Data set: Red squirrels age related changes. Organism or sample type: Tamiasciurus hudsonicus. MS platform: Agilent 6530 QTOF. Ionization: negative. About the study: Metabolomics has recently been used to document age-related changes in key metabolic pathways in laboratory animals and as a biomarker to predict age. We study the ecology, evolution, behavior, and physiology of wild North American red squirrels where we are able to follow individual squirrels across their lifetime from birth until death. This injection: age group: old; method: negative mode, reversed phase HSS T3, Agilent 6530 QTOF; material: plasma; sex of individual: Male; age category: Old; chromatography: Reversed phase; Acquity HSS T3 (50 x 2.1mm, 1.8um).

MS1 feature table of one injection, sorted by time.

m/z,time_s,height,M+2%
561.208,728,1.7e3,-
499.254,728,2.6e3,-
523.218,730,2.7e3,-
415.183,730,1.9e3,-
555.245,731,3.0e3,-
306.138,733,2.1e3,-
225.074,734,6.6e3,-
413.145,734,2.5e3,-
185.117,734,2.1e3,-
215.043,735,3.1e3,35
185.119,736,2.1e3,-
515.286,736,7.3e3,8
585.208,736,2.8e3,40
595.237,737,6.5e3,13
195.069,738,2.2e3,-
557.259,740,6.1e3,-
545.261,743,2.7e3,-
341.124,745,1.2e4,-
513.239,745,5.4e3,-
526.238,745,4.7e3,-
336.149,746,7.6e3,7
214.144,746,2.9e3,-
207.052,746,2.0e3,-
186.151,746,1.8e3,-
595.236,748,5.4e3,-
585.207,748,2.0e3,-
171.102,748,3.5e3,-
445.194,748,1.7e3,-
597.250,748,1.7e3,-
737.193,749,2.0e3,-
499.255,750,3.7e3,-
513.270,751,1.1e4,8
418.200,752,2.2e3,-
241.108,753,4.8e3,-
417.196,755,9.5e3,-
203.129,755,2.4e3,-
207.055,755,2.2e3,-
457.244,756,2.0e3,-
427.166,757,4.0e3,-
413.145,757,4.5e3,-
523.219,757,3.3e3,-
341.124,758,7.5e3,-
171.102,758,5.0e3,-
577.227,758,1.7e3,-
265.851,759,1.7e3,-
207.059,760,2.3e3,-
201.113,760,3.5e3,-
513.267,761,5.8e3,10
541.263,761,5.4e3,-
762.245,763,3.6e3,-
579.243,763,2.6e3,-
349.189,764,2.3e3,-
219.847,764,1.8e3,-
373.151,765,1.8e3,-
527.249,766,1.2e4,-
545.260,766,2.9e3,-
529.265,766,1.2e4,-
359.171,767,8.3e3,-
575.211,767,4.9e3,-
497.238,767,1.8e3,-
423.202,768,6.3e3,-
413.172,768,5.4e3,37
297.114,768,4.4e3,-
333.091,769,7.1e3,33
579.243,771,3.7e3,-
525.235,775,8.1e3,-
157.087,776,1.0e4,-
577.228,776,1.8e3,-
523.219,777,3.4e3,-
201.113,778,7.3e3,-
200.129,778,2.3e3,-
171.102,779,2.9e3,-
703.282,779,5.4e3,13
173.118,780,8.0e3,-
273.171,780,3.0e3,-
385.170,780,2.6e3,-
417.196,780,2.2e3,-
215.869,783,1.7e3,-
423.203,785,7.2e3,-
413.174,785,6.6e3,-
403.180,786,3.1e3,-
441.160,786,3.2e3,-
579.242,787,5.8e3,-
495.224,787,2.8e3,-
569.214,787,2.1e3,45
575.214,788,2.8e3,25
493.242,789,2.4e3,-
331.150,790,2.6e3,-
445.208,790,4.9e3,-
175.022,790,2.3e3,-
453.174,791,2.8e3,-
223.095,791,2.2e3,-
209.094,792,2.2e3,-
415.181,793,3.9e3,-
319.139,795,1.9e3,-
201.129,796,4.0e3,-
217.061,797,5.4e3,39
113.096,797,2.3e3,-
268.116,797,1.8e3,-
289.062,797,1.7e3,-
